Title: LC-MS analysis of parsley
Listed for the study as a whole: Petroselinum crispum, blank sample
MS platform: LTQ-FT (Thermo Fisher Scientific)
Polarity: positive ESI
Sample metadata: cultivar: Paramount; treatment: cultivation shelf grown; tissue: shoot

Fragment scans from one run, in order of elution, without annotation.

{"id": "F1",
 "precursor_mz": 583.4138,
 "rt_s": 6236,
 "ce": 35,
 "mz": [565.5085,491.5228,221.1348,564.7178,375.3567,547.5069,403.3905,357.3313,509.5084,283.3343,247.1231,301.3328,490.3912,527.5063,287.3435,275.2789,209.1460,385.3062],
 "int": [1.000,0.373,0.316,0.241,0.184,0.156,0.153,0.121,0.112,0.109,0.107,0.101,0.093,0.092,0.080,0.079,0.068,0.063]}

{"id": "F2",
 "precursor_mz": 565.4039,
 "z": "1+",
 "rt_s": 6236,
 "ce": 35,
 "mz": [473.5015,547.4639,221.0831,509.5081,357.3646,385.3325,209.0620,265.2048,263.3033,273.2781,237.3017,181.1703,311.3073,301.2536,491.4696,371.3206,331.2515,277.3146],
 "int": [1.000,0.936,0.574,0.330,0.325,0.245,0.177,0.162,0.157,0.138,0.134,0.133,0.132,0.131,0.131,0.125,0.124,0.121]}

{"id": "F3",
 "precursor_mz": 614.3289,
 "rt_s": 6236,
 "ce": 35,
 "mz": [595.5733,596.6106,521.3511,557.5801,463.3539,522.5496,540.6168,383.0767,397.4084,556.3303,567.6016,597.5007,553.4239,179.0677,405.2415,357.1520,195.1626,544.1982],
 "int": [1.000,0.409,0.397,0.241,0.235,0.214,0.209,0.166,0.161,0.159,0.157,0.153,0.146,0.127,0.117,0.110,0.100,0.096]}

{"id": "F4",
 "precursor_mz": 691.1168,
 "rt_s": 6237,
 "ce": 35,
 "mz": [658.4200,644.6412,598.4928,633.4805,631.0410,673.6821,672.4801,381.3326,632.2875,645.5625,618.4904,634.4890,404.3973,561.5846,635.4487,263.3057,329.3693,595.7335],
 "int": [1.000,0.657,0.374,0.347,0.341,0.339,0.335,0.241,0.233,0.212,0.208,0.201,0.160,0.149,0.133,0.122,0.114,0.113]}

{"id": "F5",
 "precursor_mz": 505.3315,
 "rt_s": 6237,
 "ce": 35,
 "mz": [487.3063,269.2284,445.3739,490.5355,219.1723,271.3327,263.1259,278.9975,287.0725,361.3842,403.3774,254.1349,149.1202,335.3566,477.5405,289.2147,447.5296,353.0684],
 "int": [1.000,0.298,0.278,0.277,0.233,0.221,0.217,0.193,0.188,0.179,0.157,0.145,0.141,0.136,0.129,0.123,0.112,0.112]}

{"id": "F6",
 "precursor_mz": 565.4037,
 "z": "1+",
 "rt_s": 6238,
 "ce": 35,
 "mz": [473.5259,547.4429,221.0565,357.3469,509.4290,385.3040,207.0882,247.2971,407.3297,185.1003,259.2808,277.1667,365.3424,485.4376,235.2279,195.1493,459.4047,181.0085],
 "int": [1.000,0.884,0.441,0.327,0.289,0.281,0.193,0.153,0.153,0.146,0.135,0.133,0.129,0.124,0.120,0.117,0.115,0.111]}

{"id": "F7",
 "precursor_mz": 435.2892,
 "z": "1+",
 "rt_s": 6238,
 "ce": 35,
 "mz": [417.2583,233.2116,377.2565,399.3615,299.0900,167.0422,159.0820,335.1982,289.2441,235.0620,277.2208,209.0072,359.3500,285.2473,145.1273,311.3089,295.2258,215.0873],
 "int": [1.000,0.269,0.234,0.229,0.200,0.196,0.157,0.138,0.112,0.109,0.105,0.102,0.093,0.089,0.086,0.084,0.083,0.079]}

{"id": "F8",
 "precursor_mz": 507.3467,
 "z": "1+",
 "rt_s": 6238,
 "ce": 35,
 "mz": [489.4349,281.2856,415.3971,299.2977,221.2335,207.1939,237.1625,397.2585,197.1647,449.4529,471.4363,263.2251,235.1115,223.2618,233.2631,209.1963,349.3156,311.3123],
 "int": [1.000,0.761,0.500,0.255,0.231,0.226,0.168,0.126,0.114,0.114,0.105,0.104,0.101,0.096,0.094,0.092,0.090,0.089]}

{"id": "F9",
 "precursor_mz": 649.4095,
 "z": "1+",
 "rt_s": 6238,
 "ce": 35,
 "mz": [616.5297,631.4590,630.4749,592.2626,220.9937,263.3261,424.2842,589.1313,536.5246,354.1978,632.5928,289.2623,539.5142,331.3212,458.4435,557.2039,502.5137,408.3854],
 "int": [1.000,0.246,0.214,0.180,0.168,0.166,0.140,0.137,0.134,0.120,0.110,0.102,0.101,0.100,0.096,0.096,0.094,0.090]}

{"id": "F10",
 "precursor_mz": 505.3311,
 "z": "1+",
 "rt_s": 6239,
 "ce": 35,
 "mz": [487.3375,269.1634,323.3507,148.9883,271.2832,463.2095,405.2838,217.2178,370.9818,283.1130,175.1400,353.2413,490.7019,477.4516,286.3354,309.2332,446.3559,293.1133],
 "int": [1.000,0.545,0.176,0.152,0.137,0.127,0.125,0.123,0.121,0.105,0.099,0.095,0.094,0.080,0.079,0.075,0.072,0.071]}

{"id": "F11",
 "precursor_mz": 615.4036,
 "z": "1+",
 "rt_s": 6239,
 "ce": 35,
 "mz": [524.4537,598.4729,599.5601,221.0673,286.2180,523.5762,287.2562,525.4991,378.3289,390.3278,222.0995,580.4824,312.3164,247.0357,313.2679,379.3572,299.2174,581.5710],
 "int": [1.000,0.632,0.389,0.296,0.271,0.193,0.182,0.144,0.117,0.116,0.113,0.103,0.085,0.073,0.072,0.070,0.066,0.064]}

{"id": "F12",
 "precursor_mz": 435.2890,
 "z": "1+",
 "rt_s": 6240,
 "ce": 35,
 "mz": [417.2706,299.2925,399.4074,377.3675,233.2124,167.0946,359.2643,159.0459,295.2441,289.3288,235.1279,145.1498,209.1860,253.1738,277.3024,341.2571,393.3251,335.3435],
 "int": [1.000,0.264,0.251,0.237,0.208,0.188,0.149,0.138,0.138,0.127,0.113,0.089,0.088,0.087,0.087,0.081,0.080,0.079]}

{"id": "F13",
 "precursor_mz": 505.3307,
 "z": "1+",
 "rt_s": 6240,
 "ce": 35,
 "mz": [281.2166,489.4948,415.4146,221.1406,299.2141,207.1406,471.4576,237.1452,263.1902,401.3919,233.1871,397.3334,223.1617,225.1678,209.1039,159.1253,199.0799,261.2466],
 "int": [1.000,0.917,0.452,0.390,0.386,0.252,0.200,0.191,0.143,0.135,0.134,0.129,0.127,0.125,0.120,0.110,0.107,0.098]}

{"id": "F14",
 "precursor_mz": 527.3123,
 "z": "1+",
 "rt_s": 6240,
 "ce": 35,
 "mz": [393.2758],
 "int": [1.000]}

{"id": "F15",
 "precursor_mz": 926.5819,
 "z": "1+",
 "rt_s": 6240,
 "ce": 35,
 "mz": [585.5318,567.5151,907.7443,867.7659,641.7733,908.7003,791.6223,549.3616,493.4414,475.2863,833.7136,693.6448,761.7454,880.9184,501.7338,485.4956,743.7400,591.7503],
 "int": [1.000,0.348,0.268,0.249,0.154,0.139,0.135,0.120,0.103,0.098,0.095,0.085,0.084,0.083,0.081,0.078,0.076,0.075]}

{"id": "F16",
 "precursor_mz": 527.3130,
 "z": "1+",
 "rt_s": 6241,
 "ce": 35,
 "mz": [393.2684],
 "int": [1.000]}

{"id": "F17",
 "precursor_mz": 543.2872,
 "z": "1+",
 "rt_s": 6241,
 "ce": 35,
 "mz": [409.2634],
 "int": [1.000]}

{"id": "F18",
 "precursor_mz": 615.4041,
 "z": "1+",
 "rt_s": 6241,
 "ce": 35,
 "mz": [524.4265,598.4976,599.4937,221.2475,523.5005,286.2270,287.2685,525.5150,580.5179,222.2118,299.2205,391.3706,313.2746,537.4861,312.3214,378.2581,271.2374,233.2263],
 "int": [1.000,0.611,0.505,0.328,0.307,0.282,0.212,0.163,0.132,0.118,0.108,0.107,0.096,0.087,0.083,0.081,0.081,0.081]}

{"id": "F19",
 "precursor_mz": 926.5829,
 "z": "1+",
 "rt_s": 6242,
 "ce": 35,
 "mz": [585.4885,567.5660,907.7432,335.1528,774.7029,475.2205,882.7479,647.3829,867.4518,477.4044,651.7510,865.3817,908.7742,491.2713,868.2307,479.2749,853.0823,560.1639],
 "int": [1.000,0.541,0.251,0.228,0.220,0.215,0.210,0.181,0.153,0.148,0.130,0.127,0.114,0.113,0.098,0.094,0.087,0.083]}

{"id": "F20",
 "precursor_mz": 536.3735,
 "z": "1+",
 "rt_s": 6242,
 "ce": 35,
 "mz": [517.5126,518.5193,474.5797,491.5393,477.4252,421.6716,520.5900,478.3032,377.6641,479.3985,492.3094,522.6579,436.5239,405.1415,448.4963,434.3117,255.0054,176.1501],
 "int": [1.000,0.741,0.538,0.410,0.373,0.329,0.289,0.271,0.245,0.188,0.181,0.179,0.173,0.160,0.151,0.138,0.129,0.119]}

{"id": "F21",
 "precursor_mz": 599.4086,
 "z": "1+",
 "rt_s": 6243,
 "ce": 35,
 "mz": [507.4020,581.4533,508.4633,221.1456,582.5290,377.3949,391.3208,563.5128,209.1727,493.4792,441.4205,281.2918,247.2628,207.0860,364.4022,359.2174,233.1837,419.3736],
 "int": [1.000,0.503,0.289,0.201,0.150,0.102,0.089,0.075,0.060,0.058,0.056,0.054,0.051,0.046,0.044,0.042,0.042,0.041]}

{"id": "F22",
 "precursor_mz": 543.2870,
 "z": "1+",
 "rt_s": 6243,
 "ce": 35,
 "mz": [409.1554],
 "int": [1.000]}

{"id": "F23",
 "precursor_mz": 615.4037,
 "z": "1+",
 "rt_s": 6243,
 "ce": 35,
 "mz": [523.3812,597.4843,524.4777,286.3312,221.1948,598.5106,287.2982,389.3027,579.4872,312.2377,377.2133,407.3424,378.3575,285.1192,247.2510,233.2449,271.1758,197.0704],
 "int": [1.000,0.566,0.343,0.321,0.292,0.274,0.132,0.128,0.118,0.105,0.101,0.084,0.077,0.076,0.072,0.071,0.068,0.065]}

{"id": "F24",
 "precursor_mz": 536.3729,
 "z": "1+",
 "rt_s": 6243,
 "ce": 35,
 "mz": [518.4085,403.4806,519.4737,509.3911,508.2351,355.7115,203.0919,521.9306,429.1729,517.6857,231.1707,449.7747,387.4081,520.3095,418.4695,424.2867,493.4545,504.4728],
 "int": [1.000,0.611,0.482,0.376,0.343,0.333,0.319,0.315,0.280,0.279,0.258,0.244,0.228,0.212,0.190,0.183,0.178,0.177]}

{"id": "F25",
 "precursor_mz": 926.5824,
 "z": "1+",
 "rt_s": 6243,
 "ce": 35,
 "mz": [585.5258,567.5870,335.2481,729.5179,493.4323,515.4333,475.4359,307.3761],
 "int": [1.000,0.203,0.064,0.062,0.054,0.036,0.033,0.025]}

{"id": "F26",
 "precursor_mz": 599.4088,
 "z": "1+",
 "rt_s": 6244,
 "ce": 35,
 "mz": [507.3997,581.4962,508.4611,582.5184,221.1479,563.4970,441.4628,209.1848,377.3771,365.3756,281.1311,237.1540,489.4784,391.3873,207.1711,419.4011,364.3090,307.1547],
 "int": [1.000,0.527,0.297,0.223,0.200,0.100,0.070,0.068,0.065,0.050,0.049,0.045,0.045,0.045,0.043,0.041,0.040,0.040]}

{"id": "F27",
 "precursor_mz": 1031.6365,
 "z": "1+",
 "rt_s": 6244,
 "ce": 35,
 "mz": [883.7795,897.8579,1002.0736,1013.6494,884.5751,896.6816,693.6312,753.9368,489.5598,579.5569,400.4885,943.7361,574.7363,487.3938,857.0624,527.4186,968.1292,659.5756],
 "int": [1.000,0.418,0.403,0.389,0.354,0.278,0.218,0.203,0.201,0.179,0.164,0.155,0.150,0.145,0.139,0.136,0.118,0.116]}

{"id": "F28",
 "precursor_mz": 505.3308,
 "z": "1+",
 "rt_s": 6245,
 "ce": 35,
 "mz": [488.4225,487.7365,448.8711,269.1874,447.2624,432.1545,390.7008,233.1486,297.3000,293.2126,368.2917,478.3425,294.0014,349.0646,212.2042,216.1462,491.5791,367.3884],
 "int": [1.000,0.857,0.400,0.209,0.195,0.156,0.152,0.133,0.132,0.131,0.128,0.112,0.106,0.103,0.100,0.095,0.091,0.087]}

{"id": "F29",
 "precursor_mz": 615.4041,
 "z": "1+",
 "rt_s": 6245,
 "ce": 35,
 "mz": [523.4124,597.4350,524.4107,221.1781,286.2012,598.4631,377.2762,579.4466,287.2103,389.2308,233.1052,312.3367,407.3635,249.1521,225.2300,441.4673,209.1320,299.2897],
 "int": [1.000,0.606,0.360,0.293,0.269,0.221,0.125,0.123,0.107,0.106,0.105,0.093,0.083,0.074,0.073,0.070,0.067,0.065]}

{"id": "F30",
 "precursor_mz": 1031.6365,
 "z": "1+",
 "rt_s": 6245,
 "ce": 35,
 "mz": [884.1765,785.5785,655.8365,759.8160,791.5592,864.8350,695.5848,641.5510,974.8328,1013.9609,527.1041,497.1246,958.1212,842.8372,819.6783,761.3444,971.8939,943.8796],
 "int": [1.000,0.797,0.787,0.607,0.605,0.564,0.534,0.505,0.491,0.488,0.467,0.456,0.422,0.422,0.416,0.392,0.382,0.381]}

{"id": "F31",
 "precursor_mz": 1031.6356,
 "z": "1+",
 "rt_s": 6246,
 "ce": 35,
 "mz": [883.5146,884.4780,919.6166,971.9016,985.8966,1013.9419,1012.8887,599.8333,691.3777,963.3688,531.2793,747.2798,898.5667,863.7928,853.1925,622.7550,519.0906,897.9171],
 "int": [1.000,0.508,0.443,0.388,0.373,0.372,0.287,0.281,0.255,0.255,0.247,0.233,0.233,0.232,0.225,0.212,0.205,0.191]}

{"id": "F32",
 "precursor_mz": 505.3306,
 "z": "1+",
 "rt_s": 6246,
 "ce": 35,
 "mz": [488.4034,470.2173,448.5006,189.1507,393.4344,487.4701,353.2749,406.3930,408.4383,360.3743,213.2707,254.2622,320.3195,270.2176,446.2867,309.2913,343.3599,389.4145],
 "int": [1.000,0.273,0.205,0.169,0.156,0.124,0.106,0.100,0.095,0.090,0.080,0.078,0.077,0.076,0.073,0.067,0.066,0.066]}

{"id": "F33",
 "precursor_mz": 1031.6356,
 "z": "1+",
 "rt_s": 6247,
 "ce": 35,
 "mz": [884.7194,898.0254,1015.2411,1013.8960,884.1146,885.6764,900.8379,931.7194,677.4487,372.0951,844.0259,757.3008,791.4310,589.7826,476.0668,947.8779,859.1598,482.2305],
 "int": [1.000,0.852,0.530,0.474,0.426,0.393,0.370,0.369,0.336,0.316,0.296,0.281,0.264,0.258,0.257,0.251,0.251,0.250]}

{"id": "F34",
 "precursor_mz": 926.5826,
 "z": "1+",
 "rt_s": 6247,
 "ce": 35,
 "mz": [585.4771,567.5950,729.4346,493.4796,511.6907],
 "int": [1.000,0.200,0.053,0.045,0.023]}

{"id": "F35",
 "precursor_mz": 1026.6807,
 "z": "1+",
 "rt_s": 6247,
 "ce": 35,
 "mz": [1007.8502,429.3117,951.9454,966.1548,1008.7258,642.4519,700.6785,953.9705,779.7230,893.6547,699.5421,849.8618,981.1671,688.5179,864.6079,640.2399,828.5496,841.9001],
 "int": [1.000,0.664,0.576,0.510,0.500,0.481,0.461,0.432,0.405,0.388,0.385,0.362,0.344,0.344,0.342,0.335,0.321,0.315]}

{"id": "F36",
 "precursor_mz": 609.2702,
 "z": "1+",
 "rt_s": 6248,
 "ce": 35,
 "mz": [591.3554,531.4050,559.4172],
 "int": [1.000,0.120,0.041]}

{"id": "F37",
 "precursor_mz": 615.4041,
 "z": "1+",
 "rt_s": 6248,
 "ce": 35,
 "mz": [523.5171,597.4846,221.2454,286.2134,579.5878,377.3473,389.4227,287.2365,233.2889,247.2936,249.1823,505.3867,312.2126,209.0937,197.2440,207.1839,297.3047,557.4952],
 "int": [1.000,0.842,0.257,0.243,0.134,0.132,0.123,0.110,0.109,0.088,0.078,0.075,0.075,0.075,0.071,0.067,0.065,0.063]}

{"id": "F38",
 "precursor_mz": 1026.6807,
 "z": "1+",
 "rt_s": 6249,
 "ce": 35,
 "mz": [699.8049,599.5686,967.1884,1007.9468,1017.4078,980.6604,443.4815,497.3420,886.1379,741.9323,910.4017,1008.8877,981.9015,544.6847,404.4284,364.3787,966.1633,698.4046],
 "int": [1.000,0.791,0.747,0.679,0.662,0.624,0.576,0.568,0.558,0.522,0.465,0.465,0.459,0.405,0.396,0.396,0.384,0.362]}

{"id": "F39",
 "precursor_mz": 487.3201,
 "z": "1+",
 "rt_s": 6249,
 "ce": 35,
 "mz": [389.3581,281.1543,469.4579,431.3226,149.0787,323.1463,403.2876,387.2550,459.3534,325.2940,217.1360,269.2329,283.1406,405.3229,293.2923,393.2614,413.4055,307.2933],
 "int": [1.000,0.978,0.966,0.521,0.514,0.433,0.371,0.280,0.250,0.246,0.244,0.187,0.176,0.164,0.159,0.155,0.148,0.147]}

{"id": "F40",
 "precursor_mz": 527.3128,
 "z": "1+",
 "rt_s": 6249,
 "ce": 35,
 "mz": [393.2740,394.3444],
 "int": [1.000,0.870]}

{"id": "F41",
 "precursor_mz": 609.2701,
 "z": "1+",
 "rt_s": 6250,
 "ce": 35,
 "mz": [591.3361,531.3763,559.4280],
 "int": [1.000,0.109,0.036]}

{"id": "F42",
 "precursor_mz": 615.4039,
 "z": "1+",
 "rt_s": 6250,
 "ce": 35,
 "mz": [523.4048,597.4907,286.2214,221.1536,579.5268,377.4106,407.3749,505.3729,389.3405,596.7363,297.2070,299.2049,233.1255,285.2001,557.3338,211.1904,439.3074,289.0334],
 "int": [1.000,0.720,0.228,0.214,0.134,0.128,0.102,0.098,0.094,0.093,0.091,0.090,0.084,0.082,0.079,0.075,0.074,0.073]}

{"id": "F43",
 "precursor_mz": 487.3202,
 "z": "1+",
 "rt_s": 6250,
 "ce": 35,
 "mz": [469.3775,281.1940,389.2859,323.2371,431.3174,149.0889,403.4112,387.3031,217.1808,325.2787,413.3909,459.4296,215.1721,283.2047,269.1193,307.1682,458.3494,293.2040],
 "int": [1.000,0.861,0.854,0.532,0.474,0.404,0.280,0.275,0.234,0.227,0.217,0.210,0.202,0.195,0.184,0.149,0.147,0.147]}

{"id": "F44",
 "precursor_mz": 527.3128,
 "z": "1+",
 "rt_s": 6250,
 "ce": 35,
 "mz": [393.2727,394.2863],
 "int": [1.000,0.785]}

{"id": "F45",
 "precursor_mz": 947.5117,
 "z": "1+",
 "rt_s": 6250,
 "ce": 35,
 "mz": [669.4178,697.4907,785.4990,929.1336,507.9344,551.4254,654.8616,915.6244],
 "int": [1.000,0.364,0.074,0.041,0.027,0.021,0.020,0.020]}

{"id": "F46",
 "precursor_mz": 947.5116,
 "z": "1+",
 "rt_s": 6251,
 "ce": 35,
 "mz": [669.3566,697.4299,929.8889,785.5280,897.8183,775.7872,562.0928,928.7022,879.7996,747.4055],
 "int": [1.000,0.251,0.038,0.034,0.028,0.027,0.025,0.025,0.024,0.021]}

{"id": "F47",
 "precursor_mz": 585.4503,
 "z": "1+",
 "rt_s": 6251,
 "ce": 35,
 "mz": [567.5295,566.4843,493.5260,511.4440,475.5190,549.5556,529.5395,501.4474,461.5380,548.4799,376.3168,309.3168,531.4859,492.8755,487.4953,473.4525,515.3879,335.3813],
 "int": [1.000,0.545,0.363,0.209,0.181,0.103,0.080,0.066,0.065,0.065,0.064,0.064,0.060,0.057,0.056,0.056,0.053,0.052]}

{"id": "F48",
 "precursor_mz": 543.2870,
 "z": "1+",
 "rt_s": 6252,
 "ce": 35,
 "mz": [409.2042,410.2554],
 "int": [1.000,0.421]}

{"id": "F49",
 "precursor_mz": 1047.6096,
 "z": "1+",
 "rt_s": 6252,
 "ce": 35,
 "mz": [503.4480,996.5873,946.9818,533.2503,788.6962,975.9010,856.7836,919.6156,1011.6770,1037.8059,390.3842,942.9218,897.6024,596.7227,619.6744,313.8616,832.9795,1028.8411],
 "int": [1.000,0.723,0.565,0.559,0.543,0.542,0.472,0.454,0.395,0.378,0.368,0.337,0.320,0.310,0.310,0.298,0.291,0.289]}

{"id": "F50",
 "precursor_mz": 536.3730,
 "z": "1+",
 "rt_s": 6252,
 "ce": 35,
 "mz": [518.6945,519.7675,281.2114,509.4529,299.3749,490.5302,418.8058,477.5455,439.3116,322.8538,308.9828,507.4543,279.3460,454.2902,487.3648,238.9323,521.4877,508.4804],
 "int": [1.000,0.754,0.500,0.401,0.395,0.298,0.290,0.265,0.226,0.198,0.196,0.175,0.145,0.136,0.130,0.116,0.116,0.111]}

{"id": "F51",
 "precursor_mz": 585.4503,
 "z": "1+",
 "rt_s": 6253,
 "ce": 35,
 "mz": [567.5588,493.4387,566.4952,475.5449,511.5596,529.3333,461.4230,501.4777,515.5535,549.6047,307.1572,381.3347,335.3510,489.3509,395.3776,309.3797,447.4817,419.5093],
 "int": [1.000,0.473,0.446,0.218,0.161,0.086,0.084,0.075,0.070,0.061,0.051,0.048,0.048,0.047,0.047,0.045,0.045,0.044]}

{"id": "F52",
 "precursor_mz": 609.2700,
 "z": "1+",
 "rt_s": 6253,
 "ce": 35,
 "mz": [591.4084,592.3616,531.3792,532.3914,559.4072],
 "int": [1.000,0.389,0.107,0.052,0.037]}

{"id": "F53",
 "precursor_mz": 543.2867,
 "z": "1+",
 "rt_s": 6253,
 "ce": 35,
 "mz": [409.1833,410.1503],
 "int": [1.000,0.280]}

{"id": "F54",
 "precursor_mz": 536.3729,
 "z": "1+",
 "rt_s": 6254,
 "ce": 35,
 "mz": [509.3500,481.1602,479.4034,299.1609,494.4484,519.3401,270.8278,491.0369,501.4579,477.5621,463.5436,466.5647,425.3640,504.1938,465.4180,326.3559,478.5790,337.2527],
 "int": [1.000,0.862,0.824,0.600,0.588,0.523,0.441,0.418,0.410,0.409,0.385,0.321,0.244,0.214,0.209,0.191,0.190,0.184]}

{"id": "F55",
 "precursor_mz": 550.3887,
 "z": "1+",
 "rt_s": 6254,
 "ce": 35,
 "mz": [477.4543,505.1392,522.4499,504.3208,532.5168,494.3809,475.3422,487.3569,490.4925,535.6331,421.4216,521.6151,478.3723,392.9789,407.2693,534.8828,476.4103,422.4214],
 "int": [1.000,0.861,0.641,0.631,0.448,0.438,0.415,0.313,0.306,0.277,0.267,0.239,0.232,0.193,0.190,0.189,0.182,0.177]}

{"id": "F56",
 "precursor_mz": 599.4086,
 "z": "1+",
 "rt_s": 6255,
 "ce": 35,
 "mz": [508.4065,582.4752,507.4979,221.0856,509.4373,583.4891,564.5197,378.3405,222.1437,392.4301,520.3802,442.3799,352.3547,365.3941,490.5046,209.0984,233.1906,366.4255],
 "int": [1.000,0.893,0.305,0.241,0.197,0.164,0.158,0.092,0.084,0.078,0.077,0.073,0.072,0.071,0.067,0.067,0.066,0.064]}

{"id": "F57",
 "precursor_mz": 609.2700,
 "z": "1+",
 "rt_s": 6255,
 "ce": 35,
 "mz": [591.3642,592.3199,531.3876,532.4262,559.3963],
 "int": [1.000,0.364,0.100,0.051,0.041]}

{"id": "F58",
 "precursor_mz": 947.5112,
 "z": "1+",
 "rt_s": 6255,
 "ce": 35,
 "mz": [669.3226,670.3388,697.3831,698.4463,748.5311,611.4659,588.3033,785.4318,393.3220],
 "int": [1.000,0.293,0.267,0.040,0.040,0.037,0.026,0.025,0.021]}

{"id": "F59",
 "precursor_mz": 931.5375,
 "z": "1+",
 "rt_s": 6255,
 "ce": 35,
 "mz": [653.4424,681.4325,769.5884,491.3544,654.4548,519.5319],
 "int": [1.000,0.444,0.087,0.067,0.032,0.029]}

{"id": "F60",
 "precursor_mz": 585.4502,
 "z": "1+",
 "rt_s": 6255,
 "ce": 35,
 "mz": [567.5065,493.4861,568.6339,511.4805,494.5146,475.4237,549.4251,487.3110,512.5590,529.5042,476.4542,515.4647,501.5145,341.2472,335.3696,502.4427,375.3721,550.4605],
 "int": [1.000,0.509,0.469,0.254,0.220,0.161,0.093,0.088,0.081,0.073,0.070,0.060,0.058,0.055,0.053,0.053,0.051,0.050]}

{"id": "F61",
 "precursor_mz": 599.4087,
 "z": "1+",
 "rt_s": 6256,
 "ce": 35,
 "mz": [508.4558,582.4881,509.5493,564.5574,221.1952,507.4591,583.6021,222.1562,442.4907,378.3680,392.3605,377.4210,247.2226,366.4230,207.0404,526.5645,300.3030,365.3511],
 "int": [1.000,0.894,0.234,0.180,0.177,0.168,0.163,0.121,0.119,0.108,0.078,0.071,0.071,0.070,0.069,0.063,0.063,0.062]}

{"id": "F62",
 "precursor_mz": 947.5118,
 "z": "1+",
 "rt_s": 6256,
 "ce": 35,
 "mz": [669.4654,697.4145,670.4278,668.7369,337.1596,698.3484,904.9017,786.5714,824.5377,785.4585,834.0932,652.8738,831.2118,419.3578,918.8177,712.4529,889.9491],
 "int": [1.000,0.280,0.258,0.092,0.050,0.045,0.042,0.036,0.029,0.029,0.027,0.025,0.024,0.022,0.021,0.021,0.021]}

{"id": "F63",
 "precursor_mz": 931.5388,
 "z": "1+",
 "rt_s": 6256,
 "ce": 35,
 "mz": [653.4356,681.4495,769.6025,491.3697,405.2843,519.4518,654.4802],
 "int": [1.000,0.407,0.085,0.066,0.035,0.027,0.026]}

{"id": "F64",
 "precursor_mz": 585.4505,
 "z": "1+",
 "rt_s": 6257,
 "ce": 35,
 "mz": [567.4941,493.4608,568.6208,494.4944,511.4697,475.4976,529.5941,501.5572,515.4190,487.4006,549.5073,337.3760,335.3886,512.5526,461.4113,371.4223,473.4686,215.0570],
 "int": [1.000,0.577,0.504,0.241,0.237,0.185,0.102,0.090,0.089,0.084,0.082,0.077,0.076,0.075,0.074,0.059,0.059,0.057]}

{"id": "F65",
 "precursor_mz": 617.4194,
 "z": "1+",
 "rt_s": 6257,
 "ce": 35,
 "mz": [599.4802,286.2722,600.5126,287.3430,525.4195,559.4856,524.4240,581.3991,221.0453,391.3636,507.5391,359.2274,560.6891,436.3447,225.1371,299.0664,369.3077,196.2248],
 "int": [1.000,0.403,0.292,0.203,0.202,0.200,0.195,0.174,0.156,0.110,0.071,0.068,0.060,0.057,0.054,0.053,0.052,0.052]}

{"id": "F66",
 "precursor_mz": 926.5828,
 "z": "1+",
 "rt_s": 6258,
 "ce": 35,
 "mz": [586.5339,585.5530,568.4843,909.5525,730.4837,910.2618,715.3420,882.2055,847.5919,335.3695,567.6100,494.3732,462.1154,529.3782,694.4514,793.9523,827.8265,566.9521],
 "int": [1.000,0.538,0.196,0.158,0.107,0.102,0.098,0.072,0.066,0.065,0.063,0.060,0.056,0.053,0.051,0.044,0.044,0.039]}

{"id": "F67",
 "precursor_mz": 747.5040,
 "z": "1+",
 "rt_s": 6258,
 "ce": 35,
 "mz": [729.7479,689.6891,715.5061,686.4816,307.0586,583.9206,585.4554,656.9387,231.2113,482.3808,645.8748,435.5247,559.4231,683.5596,697.7000,519.5933,517.5950,264.8032],
 "int": [1.000,0.368,0.336,0.305,0.278,0.266,0.264,0.263,0.192,0.184,0.173,0.168,0.162,0.147,0.146,0.132,0.129,0.128]}

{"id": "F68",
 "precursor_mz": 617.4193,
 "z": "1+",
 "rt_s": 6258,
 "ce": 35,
 "mz": [599.4981,525.4566,581.5651,286.2214,221.2375,600.5582,287.2454,390.9139,559.4824,313.3305,225.1955,222.1946,203.1750,519.4352,524.3769,285.2319,288.2505,209.1827],
 "int": [1.000,0.336,0.206,0.177,0.148,0.125,0.117,0.103,0.083,0.066,0.058,0.057,0.057,0.056,0.056,0.054,0.053,0.052]}

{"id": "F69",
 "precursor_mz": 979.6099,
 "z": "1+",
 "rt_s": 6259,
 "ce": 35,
 "mz": [683.4387,699.4552,891.9130,637.6761,625.5860,749.7311,835.6584,510.5616,961.4241,921.2752,919.7432,643.4426,654.6363,491.6768,465.4739,515.5567,952.6091,619.5782],
 "int": [1.000,0.458,0.396,0.387,0.377,0.353,0.350,0.339,0.338,0.325,0.316,0.280,0.277,0.267,0.252,0.249,0.238,0.238]}

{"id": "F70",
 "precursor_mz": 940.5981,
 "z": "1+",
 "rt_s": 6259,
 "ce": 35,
 "mz": [585.5371,567.6191,493.4866,921.6603,335.3795,307.1922,511.6738,473.4498,858.2900,711.6685,325.2886,657.5742,880.7130,447.1743,305.1612,469.2405,656.6394,609.8389],
 "int": [1.000,0.355,0.201,0.137,0.115,0.115,0.069,0.050,0.049,0.044,0.042,0.040,0.039,0.038,0.037,0.036,0.036,0.036]}

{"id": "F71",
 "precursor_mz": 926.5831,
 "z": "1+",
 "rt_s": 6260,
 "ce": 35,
 "mz": [586.6360,585.5037,568.3759,847.6895,909.6531,730.5317,867.7437,910.5320,715.4440,883.8599,403.3881,335.3690,842.4443,911.1470,824.4874,870.6268,317.1864,748.5247],
 "int": [1.000,0.416,0.367,0.107,0.100,0.100,0.085,0.083,0.058,0.053,0.050,0.049,0.048,0.048,0.045,0.044,0.040,0.039]}

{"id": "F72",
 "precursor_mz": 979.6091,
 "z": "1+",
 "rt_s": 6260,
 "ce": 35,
 "mz": [961.8668,903.5119,891.8782,908.4299,545.3519,758.8564,921.6049,327.2282,699.5103,682.3042,481.3754,935.2205,946.5821,933.7936,922.2183,929.7666,623.3716,894.4461],
 "int": [1.000,0.549,0.423,0.356,0.351,0.349,0.345,0.336,0.334,0.302,0.299,0.295,0.295,0.290,0.284,0.255,0.239,0.239]}

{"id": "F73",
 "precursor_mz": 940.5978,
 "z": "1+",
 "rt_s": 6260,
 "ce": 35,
 "mz": [585.5605,493.4253,567.4659,921.6072,335.3541,307.2056,511.3948,657.6407,685.5231,882.0244,483.4535,475.4283,333.2176,319.3887,686.8950,630.0395,367.3183,745.6528],
 "int": [1.000,0.173,0.162,0.156,0.097,0.067,0.050,0.045,0.043,0.041,0.039,0.038,0.036,0.036,0.035,0.033,0.033,0.032]}

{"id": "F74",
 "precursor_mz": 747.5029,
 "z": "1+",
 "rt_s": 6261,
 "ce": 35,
 "mz": [729.1884,715.6176,617.7820,729.9604,435.3795,711.7300,455.3687,355.7189,506.6782,646.7803,456.4141,688.4327,411.2773,369.7137,542.8872,296.1765,383.3308,603.7787],
 "int": [1.000,0.534,0.429,0.394,0.389,0.354,0.328,0.327,0.310,0.304,0.283,0.282,0.272,0.270,0.269,0.263,0.260,0.254]}
